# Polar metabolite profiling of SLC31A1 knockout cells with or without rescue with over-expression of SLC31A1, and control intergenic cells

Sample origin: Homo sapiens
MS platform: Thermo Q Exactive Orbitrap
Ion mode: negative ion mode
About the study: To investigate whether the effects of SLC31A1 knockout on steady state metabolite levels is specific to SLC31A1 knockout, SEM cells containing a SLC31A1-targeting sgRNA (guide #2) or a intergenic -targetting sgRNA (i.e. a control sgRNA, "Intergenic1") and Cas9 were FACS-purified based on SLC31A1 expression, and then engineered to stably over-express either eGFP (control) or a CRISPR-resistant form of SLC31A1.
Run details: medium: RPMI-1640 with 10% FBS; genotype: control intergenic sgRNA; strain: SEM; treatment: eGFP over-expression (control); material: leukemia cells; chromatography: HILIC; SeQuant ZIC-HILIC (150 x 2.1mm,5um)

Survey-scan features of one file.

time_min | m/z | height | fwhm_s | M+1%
9.30 | 257.981 | 3.6e6 | 3 | 12
9.30 | 171.041 | 2.3e6 | 11 | -
9.30 | 167.044 | 1.7e6 | 11 | -
9.30 | 363.037 | 5.4e5 | 11 | -
9.30 | 125.006 | 4.9e5 | 11 | -
9.30 | 576.031 | 4.4e5 | 13 | 12
9.30 | 146.059 | 3.7e5 | 13 | -
9.32 | 165.019 | 1.4e6 | 14 | -
9.32 | 217.046 | 1.0e6 | 14 | -
9.32 | 121.029 | 8.1e5 | 14 | -
9.32 | 292.058 | 7.4e5 | 8 | -
9.32 | 313.113 | 4.9e5 | 9 | -
9.32 | 199.036 | 4.7e5 | 13 | -
9.32 | 244.046 | 3.6e5 | 19 | -
9.32 | 233.078 | 3.0e5 | 7 | -
9.32 | 251.986 | 2.8e5 | 19 | -
9.32 | 403.092 | 2.8e5 | 8 | -
9.35 | 218.067 | 3.5e6 | 14 | 9
9.35 | 101.024 | 2.8e6 | 10 | 6
9.35 | 119.035 | 1.2e6 | 18 | -
9.35 | 215.067 | 6.6e5 | 11 | -
9.35 | 190.036 | 5.6e5 | 24 | -
9.35 | 112.999 | 3.9e5 | 51 | -
9.35 | 197.977 | 3.3e5 | 8 | -
9.35 | 259.057 | 2.7e5 | 11 | -
9.38 | 372.971 | 1.4e6 | 14 | -
9.38 | 252.983 | 1.2e6 | 17 | -
9.38 | 541.058 | 8.6e5 | 13 | -
9.38 | 123.009 | 7.1e5 | 16 | -
9.38 | 294.993 | 7.1e5 | 13 | -
9.38 | 787.117 | 6.3e5 | 10 | -
9.38 | 157.014 | 5.8e5 | 14 | -
9.38 | 371.975 | 4.2e5 | 12 | -
9.38 | 519.980 | 3.9e5 | 13 | -
9.38 | 109.041 | 3.8e5 | 24 | -
9.38 | 232.924 | 3.5e5 | 3 | -
9.38 | 124.011 | 3.4e5 | 13 | -
9.38 | 94.983 | 3.0e5 | 13 | -
9.38 | 169.014 | 2.7e5 | 30 | -
9.40 | 249.022 | 1.1e6 | 10 | -
9.40 | 141.019 | 7.6e5 | 18 | -
9.40 | 224.023 | 6.6e5 | 13 | -
9.40 | 121.041 | 6.6e5 | 35 | -
9.40 | 125.900 | 5.3e5 | 21 | -
9.40 | 459.091 | 4.7e5 | 13 | 6
9.40 | 194.013 | 4.3e5 | 11 | -
9.40 | 111.020 | 3.0e5 | 35 | -
9.40 | 419.957 | 2.9e5 | 8 | -
9.40 | 603.084 | 2.9e5 | 13 | -
9.40 | 312.950 | 2.8e5 | 14 | -
9.40 | 190.982 | 2.6e5 | 11 | -
9.42 | 297.972 | 3.0e5 | 15 | -
9.43 | 257.078 | 5.2e5 | 11 | -
9.43 | 198.954 | 5.0e5 | 43 | -
9.43 | 215.020 | 4.8e5 | 19 | -
9.43 | 303.036 | 4.2e5 | 14 | 21
9.43 | 199.025 | 4.0e5 | 16 | -
9.43 | 344.976 | 3.7e5 | 13 | -
9.43 | 96.985 | 3.6e5 | 34 | -
9.43 | 164.000 | 3.4e5 | 13 | -
9.43 | 308.062 | 2.7e5 | 13 | -
9.45 | 349.078 | 3.3e5 | 16 | -
9.46 | 271.004 | 2.1e6 | 13 | -
9.46 | 95.980 | 2.0e6 | 24 | -
9.46 | 96.977 | 1.3e6 | 29 | -
9.46 | 222.043 | 9.3e5 | 12 | -
9.46 | 125.007 | 7.6e5 | 10 | -
9.46 | 203.020 | 6.6e5 | 26 | -
9.46 | 278.043 | 6.4e5 | 12 | -
9.46 | 201.052 | 3.6e5 | 14 | -
9.46 | 100.934 | 3.3e5 | 19 | -
9.46 | 401.947 | 3.1e5 | 8 | -
9.46 | 170.993 | 3.1e5 | 8 | -
9.46 | 168.971 | 3.0e5 | 8 | -
9.46 | 418.001 | 2.8e5 | 11 | -
9.46 | 153.990 | 2.8e5 | 16 | -
9.48 | 76.970 | 3.4e6 | 29 | -
9.48 | 113.036 | 3.1e6 | 11 | 6
9.48 | 114.020 | 1.9e6 | 13 | -
9.48 | 409.099 | 1.0e6 | 14 | 24
9.48 | 430.997 | 7.5e5 | 37 | 24
9.48 | 314.965 | 7.5e5 | 27 | 12
9.48 | 154.947 | 7.3e5 | 32 | -
9.48 | 302.099 | 6.8e5 | 11 | 13
9.48 | 153.028 | 5.7e5 | 11 | -
9.48 | 136.040 | 5.0e5 | 59 | -
9.48 | 478.069 | 4.4e5 | 20 | -
9.48 | 250.057 | 3.8e5 | 19 | -
9.48 | 161.036 | 3.7e5 | 118 | -
9.48 | 332.976 | 2.8e5 | 22 | -
9.48 | 682.129 | 2.7e5 | 14 | 19
9.51 | 231.062 | 2.3e6 | 10 | 9
9.51 | 187.025 | 1.4e6 | 13 | -
9.51 | 80.965 | 1.3e6 | 203 | -
9.51 | 379.978 | 7.6e5 | 47 | -
9.51 | 236.988 | 4.9e5 | 27 | -
9.51 | 98.025 | 4.0e5 | 48 | -
9.51 | 193.035 | 3.5e5 | 27 | -
9.51 | 471.105 | 3.3e5 | 10 | 11
9.51 | 265.019 | 2.7e5 | 11 | -
9.51 | 154.996 | 2.6e5 | 18 | -
9.53 | 275.041 | 3.6e5 | 35 | -
9.54 | 261.073 | 2.4e6 | 16 | -
9.54 | 245.030 | 7.2e5 | 20 | -
9.54 | 144.066 | 6.1e5 | 13 | -
9.54 | 186.004 | 5.0e5 | 14 | -
9.54 | 99.045 | 3.1e5 | 13 | -
9.54 | 285.082 | 2.7e5 | 7 | -
9.56 | 287.982 | 1.0e6 | 12 | 9
9.56 | 366.987 | 7.3e5 | 19 | -
9.56 | 170.046 | 7.1e5 | 13 | -
9.59 | 243.062 | 9.9e5 | 18 | -
9.59 | 145.051 | 4.3e5 | 14 | -
9.59 | 258.921 | 2.7e5 | 18 | -
9.61 | 458.903 | 1.1e6 | 49 | -
9.61 | 460.900 | 5.9e5 | 46 | -
9.62 | 172.958 | 2.0e6 | 35 | -
9.64 | 350.861 | 5.2e5 | 11 | -
9.64 | 419.040 | 3.3e5 | 10 | -
9.64 | 116.928 | 2.3e6 | 21 | -
9.64 | 192.911 | 8.0e5 | 16 | -
9.64 | 563.985 | 6.9e5 | 14 | 26
9.64 | 274.880 | 4.1e5 | 12 | -
9.64 | 627.946 | 3.2e5 | 8 | -
9.64 | 382.024 | 2.6e5 | 13 | -
9.66 | 273.883 | 8.6e5 | 14 | -
9.66 | 403.942 | 8.2e5 | 7 | 15
9.67 | 195.906 | 2.1e6 | 18 | 9
9.67 | 95.980 | 1.6e6 | 85 | -
9.67 | 138.986 | 7.8e5 | 13 | -
9.67 | 422.004 | 7.8e5 | 8 | -
9.67 | 444.966 | 7.4e5 | 8 | 14
9.67 | 277.943 | 6.8e5 | 39 | -
9.67 | 175.025 | 6.6e5 | 13 | -
9.67 | 122.025 | 6.6e5 | 529 | -
9.67 | 196.903 | 6.2e5 | 16 | -
9.67 | 327.907 | 4.3e5 | 8 | -
9.67 | 481.919 | 3.4e5 | 8 | 27
9.67 | 117.929 | 2.9e5 | 21 | -
9.69 | 625.949 | 2.2e6 | 9 | 26
9.69 | 375.998 | 6.7e5 | 8 | -
9.69 | 426.955 | 6.3e5 | 9 | 17
9.69 | 495.892 | 4.1e5 | 19 | -
9.70 | 74.025 | 3.1e6 | 6 | -
9.70 | 185.986 | 2.6e6 | 13 | 8
9.70 | 562.056 | 1.4e6 | 8 | 20
9.70 | 535.027 | 1.0e6 | 32 | 21
9.70 | 279.036 | 4.9e5 | 17 | -
9.70 | 627.982 | 4.4e5 | 5 | 27
9.70 | 139.023 | 3.6e5 | 19 | -
9.72 | 390.982 | 5.5e5 | 13 | -
9.72 | 344.976 | 2.8e5 | 10 | -
9.72 | 247.046 | 1.9e6 | 13 | -
9.72 | 177.040 | 7.6e5 | 13 | -
9.72 | 219.051 | 5.8e5 | 13 | -
9.72 | 229.046 | 4.9e5 | 13 | -
9.72 | 235.046 | 4.1e5 | 14 | -
9.72 | 136.994 | 4.1e5 | 38 | -
9.72 | 396.997 | 3.4e5 | 12 | 13
9.72 | 290.945 | 3.1e5 | 9 | -
9.72 | 333.027 | 2.8e5 | 11 | -
9.72 | 86.025 | 2.8e5 | 61 | -
9.72 | 200.986 | 2.6e5 | 32 | -
9.72 | 209.030 | 2.6e5 | 13 | -
9.74 | 321.046 | 1.0e6 | 13 | 18
9.74 | 263.041 | 9.4e5 | 12 | 12
9.75 | 245.971 | 2.3e6 | 18 | -
9.75 | 233.030 | 2.3e6 | 30 | 11
9.75 | 189.040 | 2.1e6 | 29 | -
9.75 | 246.042 | 6.9e5 | 5 | -
9.75 | 216.051 | 6.2e5 | 21 | -
9.75 | 309.019 | 4.9e5 | 11 | -
9.75 | 259.057 | 4.8e5 | 8 | -
9.75 | 294.993 | 4.5e5 | 10 | -
9.75 | 299.908 | 4.4e5 | 16 | -
9.75 | 153.030 | 3.8e5 | 11 | -
9.75 | 323.062 | 3.6e5 | 26 | -
9.75 | 215.067 | 3.4e5 | 10 | -
9.75 | 273.025 | 3.3e5 | 9 | -
9.75 | 423.030 | 2.7e5 | 8 | -
9.77 | 305.051 | 3.9e5 | 23 | -
9.78 | 183.970 | 2.0e6 | 19 | -
9.78 | 286.919 | 1.2e6 | 107 | 11
9.78 | 246.062 | 1.1e6 | 16 | -
9.78 | 201.981 | 6.4e5 | 13 | -
9.78 | 100.934 | 5.1e5 | 10 | -
9.78 | 295.917 | 4.5e5 | 10 | -
9.78 | 262.057 | 3.9e5 | 19 | -
9.78 | 383.084 | 3.7e5 | 7 | -
9.78 | 172.025 | 3.5e5 | 10 | -
9.78 | 331.092 | 3.3e5 | 54 | -
9.78 | 405.024 | 2.8e5 | 8 | -
9.78 | 184.025 | 2.7e5 | 40 | -
9.78 | 245.078 | 2.7e5 | 8 | -
9.80 | 123.999 | 3.6e6 | 29 | -
9.80 | 160.025 | 1.6e6 | 30 | -
9.80 | 111.009 | 7.6e5 | 18 | -
9.80 | 108.042 | 6.3e5 | 13 | -
9.80 | 172.061 | 4.9e5 | 16 | -
9.80 | 213.051 | 3.3e5 | 8 | -
9.80 | 304.048 | 3.1e5 | 8 | -
9.80 | 77.028 | 3.1e5 | 13 | -
9.80 | 227.961 | 3.1e5 | 11 | -
9.80 | 283.264 | 3.0e5 | 12 | -
9.80 | 163.113 | 2.6e5 | 40 | -
9.80 | 292.067 | 2.6e5 | 8 | -
9.83 | 78.959 | 3.0e6 | 8 | -
9.83 | 174.032 | 1.7e6 | 6 | -
9.83 | 114.056 | 1.2e6 | 101 | -
9.83 | 397.115 | 1.1e6 | 10 | 11
9.83 | 290.052 | 1.0e6 | 18 | 19
9.83 | 298.912 | 9.5e5 | 21 | 20
9.83 | 259.046 | 4.1e5 | 14 | -
9.83 | 276.053 | 4.1e5 | 14 | -
9.83 | 124.040 | 3.8e5 | 45 | -
9.83 | 314.052 | 3.4e5 | 33 | -
9.83 | 232.046 | 2.8e5 | 16 | -
9.83 | 309.046 | 2.7e5 | 18 | -
9.83 | 250.093 | 2.7e5 | 10 | -
9.86 | 154.027 | 2.6e6 | 13 | -
9.86 | 146.052 | 2.6e6 | 13 | -
9.86 | 147.043 | 2.0e6 | 13 | -
9.86 | 146.051 | 2.0e6 | 11 | -
9.86 | 174.048 | 1.9e6 | 8 | -
9.86 | 146.038 | 1.3e6 | 6 | -
9.86 | 146.093 | 7.6e5 | 13 | -
9.86 | 229.959 | 7.2e5 | 14 | -
9.86 | 184.001 | 5.1e5 | 13 | -
9.86 | 204.004 | 4.9e5 | 14 | -
9.86 | 185.969 | 4.8e5 | 29 | -
9.86 | 146.064 | 4.6e5 | 10 | -
9.86 | 186.026 | 4.3e5 | 14 | -
9.86 | 200.069 | 4.2e5 | 13 | -
9.86 | 174.101 | 4.0e5 | 13 | -
9.86 | 878.308 | 3.9e5 | 10 | -
9.86 | 226.048 | 3.8e5 | 15 | -
9.86 | 146.029 | 3.4e5 | 10 | -
9.86 | 514.138 | 3.1e5 | 6 | -
9.86 | 152.035 | 2.9e5 | 18 | -
9.87 | 278.046 | 3.2e5 | 10 | -
9.88 | 168.028 | 3.5e6 | 16 | -
9.88 | 148.050 | 3.5e6 | 13 | -
9.88 | 122.985 | 3.3e6 | 14 | -
9.88 | 280.035 | 3.3e6 | 11 | 7
9.88 | 156.030 | 2.7e6 | 13 | -
9.88 | 146.041 | 2.6e6 | 13 | -
9.88 | 351.094 | 1.6e6 | 10 | -
9.88 | 88.040 | 1.5e6 | 18 | -
9.88 | 112.040 | 1.2e6 | 13 | -
9.88 | 695.245 | 1.2e6 | 8 | 27
9.88 | 95.962 | 1.1e6 | 14 | -
9.88 | 548.192 | 8.5e5 | 9 | 17
9.88 | 145.999 | 8.3e5 | 11 | -
9.88 | 659.232 | 6.9e5 | 9 | 36
9.88 | 159.030 | 5.0e5 | 13 | -
9.88 | 123.993 | 4.9e5 | 10 | -
9.88 | 146.034 | 4.6e5 | 11 | -
9.88 | 146.060 | 4.4e5 | 11 | -
9.88 | 681.213 | 4.3e5 | 10 | 16
9.88 | 146.026 | 4.3e5 | 10 | -
9.88 | 228.064 | 4.3e5 | 10 | -
9.88 | 534.160 | 3.7e5 | 10 | 11
9.88 | 349.019 | 2.9e5 | 9 | -
9.88 | 129.032 | 2.8e5 | 8 | -
9.88 | 308.079 | 2.6e5 | 5 | -
9.91 | 146.040 | 2.8e6 | 11 | -
9.91 | 174.033 | 2.1e6 | 11 | -
9.91 | 152.012 | 1.8e6 | 14 | -
9.91 | 220.032 | 1.5e6 | 16 | -
9.91 | 146.054 | 1.2e6 | 8 | -
9.91 | 175.038 | 1.2e6 | 13 | -
9.91 | 337.093 | 8.2e5 | 10 | -
9.91 | 174.051 | 7.8e5 | 6 | -
9.91 | 427.125 | 7.7e5 | 10 | 18
9.91 | 146.037 | 6.6e5 | 14 | -
9.91 | 331.055 | 5.4e5 | 11 | -
9.91 | 842.296 | 5.4e5 | 6 | -
9.91 | 306.065 | 5.2e5 | 21 | -
9.91 | 169.008 | 4.8e5 | 518 | -
9.91 | 228.051 | 4.7e5 | 15 | -
9.91 | 131.035 | 4.6e5 | 13 | -
9.91 | 128.030 | 4.3e5 | 10 | -
9.91 | 138.002 | 4.2e5 | 61 | -
9.91 | 201.051 | 3.6e5 | 13 | -
9.91 | 107.066 | 2.9e5 | 8 | -
9.91 | 401.101 | 2.8e5 | 10 | -
9.91 | 476.165 | 2.8e5 | 8 | -
9.91 | 459.906 | 2.7e5 | 5 | -
9.93 | 365.125 | 5.2e5 | 10 | -
9.94 | 174.049 | 1.5e6 | 8 | -
9.94 | 200.056 | 1.3e6 | 14 | -
9.94 | 186.041 | 6.8e5 | 11 | -
9.94 | 167.035 | 6.3e5 | 14 | -
9.94 | 277.085 | 6.1e5 | 9 | -
9.94 | 174.088 | 5.8e5 | 11 | -
9.94 | 251.041 | 5.7e5 | 13 | -
9.94 | 162.041 | 5.4e5 | 13 | -
9.94 | 130.039 | 4.3e5 | 18 | -
9.94 | 869.185 | 4.2e5 | 6 | -
9.94 | 88.988 | 4.1e5 | 110 | -
9.94 | 170.046 | 3.5e5 | 10 | -
9.94 | 213.017 | 3.3e5 | 14 | -
9.94 | 305.079 | 3.2e5 | 6 | -
9.94 | 146.066 | 3.1e5 | 6 | -
9.94 | 177.040 | 2.7e5 | 29 | -
9.95 | 578.032 | 7.1e5 | 4 | 25
9.95 | 394.944 | 4.1e5 | 6 | -
9.96 | 134.046 | 2.9e6 | 18 | -
9.96 | 353.053 | 1.8e6 | 16 | -
9.96 | 334.059 | 1.2e6 | 10 | -
9.96 | 131.082 | 7.3e5 | 13 | -
9.96 | 381.543 | 5.0e5 | 9 | 26
9.96 | 192.051 | 4.6e5 | 13 | -
9.96 | 130.087 | 4.4e5 | 105 | -
9.96 | 245.030 | 4.3e5 | 10 | -
9.96 | 220.046 | 3.9e5 | 10 | -
9.96 | 317.112 | 3.4e5 | 11 | -
9.96 | 154.996 | 3.1e5 | 8 | -
9.96 | 219.051 | 2.6e5 | 8 | -
9.99 | 335.043 | 3.2e6 | 14 | 9
9.99 | 481.039 | 1.1e6 | 15 | 32
9.99 | 273.966 | 8.4e5 | 18 | -
9.99 | 352.057 | 4.7e5 | 14 | -
9.99 | 102.020 | 4.6e5 | 18 | -
9.99 | 708.103 | 3.4e5 | 8 | -
9.99 | 144.067 | 2.9e5 | 8 | -
9.99 | 689.124 | 2.7e5 | 10 | -
9.99 | 280.010 | 2.7e5 | 12 | -
9.99 | 100.934 | 2.6e5 | 8 | -
10.01 | 362.054 | 1.0e6 | 8 | 30
10.01 | 371.064 | 5.3e5 | 14 | -
10.02 | 75.009 | 3.6e6 | 6 | -
10.02 | 686.121 | 2.7e6 | 11 | 24
10.02 | 250.057 | 2.3e6 | 13 | -
10.02 | 194.906 | 2.2e6 | 10 | -
10.02 | 277.056 | 2.1e6 | 24 | 16
10.02 | 307.065 | 1.4e6 | 14 | -
10.02 | 334.047 | 9.4e5 | 14 | -
10.02 | 251.024 | 9.3e5 | 10 | 21
10.02 | 300.049 | 9.2e5 | 10 | -
10.02 | 339.959 | 5.9e5 | 11 | -
10.02 | 202.035 | 5.0e5 | 19 | -
10.02 | 153.990 | 4.6e5 | 6 | -
10.02 | 335.061 | 4.5e5 | 10 | -
10.02 | 343.091 | 4.3e5 | 10 | -
10.02 | 334.126 | 4.1e5 | 11 | -
10.02 | 197.976 | 4.1e5 | 10 | -
10.02 | 308.062 | 3.9e5 | 10 | -
10.02 | 195.906 | 3.8e5 | 6 | -
10.02 | 261.025 | 3.8e5 | 21 | -
10.02 | 138.986 | 3.3e5 | 38 | -
10.02 | 160.061 | 2.9e5 | 11 | -
10.02 | 327.055 | 2.9e5 | 8 | -
10.02 | 354.057 | 2.8e5 | 10 | -
10.02 | 430.997 | 2.6e5 | 7 | -
10.03 | 267.072 | 2.6e5 | 10 | -
10.04 | 272.041 | 7.5e5 | 24 | 30
10.04 | 394.992 | 4.6e5 | 24 | -
10.04 | 354.072 | 4.2e5 | 9 | -
10.04 | 197.057 | 3.9e5 | 16 | -
10.04 | 294.993 | 3.9e5 | 8 | -
10.06 | 525.037 | 1.4e6 | 13 | 22
10.07 | 221.030 | 3.4e6 | 12 | -
10.07 | 213.981 | 2.6e6 | 27 | 9
10.07 | 270.932 | 2.5e6 | 11 | -
10.07 | 314.958 | 1.2e6 | 15 | -
10.07 | 378.970 | 1.0e6 | 24 | -
10.07 | 229.976 | 9.5e5 | 18 | -
10.07 | 363.034 | 8.8e5 | 8 | 3
10.07 | 358.965 | 7.5e5 | 9 | -
10.07 | 602.981 | 5.6e5 | 11 | 41
10.07 | 197.977 | 4.7e5 | 11 | -
10.07 | 126.020 | 4.6e5 | 85 | -
10.07 | 290.945 | 4.1e5 | 8 | -
10.07 | 346.056 | 3.9e5 | 16 | -
10.07 | 226.083 | 3.4e5 | 11 | -
10.07 | 459.065 | 3.3e5 | 13 | -
10.07 | 260.071 | 3.3e5 | 10 | -
10.07 | 412.064 | 3.2e5 | 14 | 12
10.07 | 135.986 | 2.7e5 | 50 | -
10.07 | 156.001 | 2.7e5 | 30 | -
10.07 | 454.572 | 2.6e5 | 8 | -
10.09 | 371.019 | 2.8e5 | 10 | -
10.09 | 264.041 | 1.2e6 | 12 | -
10.09 | 675.069 | 1.0e6 | 10 | 24
10.09 | 566.979 | 8.0e5 | 10 | 24
10.09 | 311.958 | 6.5e5 | 15 | -
10.09 | 585.037 | 5.7e5 | 10 | 19
10.09 | 197.979 | 5.4e5 | 6 | -
10.09 | 248.984 | 5.0e5 | 11 | -
10.09 | 140.941 | 3.7e5 | 11 | -
10.09 | 232.924 | 3.1e5 | 4 | -
10.09 | 444.975 | 2.6e5 | 13 | -
10.11 | 476.947 | 3.5e6 | 15 | 17
10.11 | 536.914 | 4.4e5 | 15 | -
10.11 | 274.057 | 3.9e5 | 35 | -
10.12 | 398.019 | 1.3e6 | 16 | -
10.12 | 343.020 | 1.2e6 | 8 | -
10.12 | 312.955 | 7.6e5 | 11 | -
10.12 | 154.004 | 4.2e5 | 8 | -
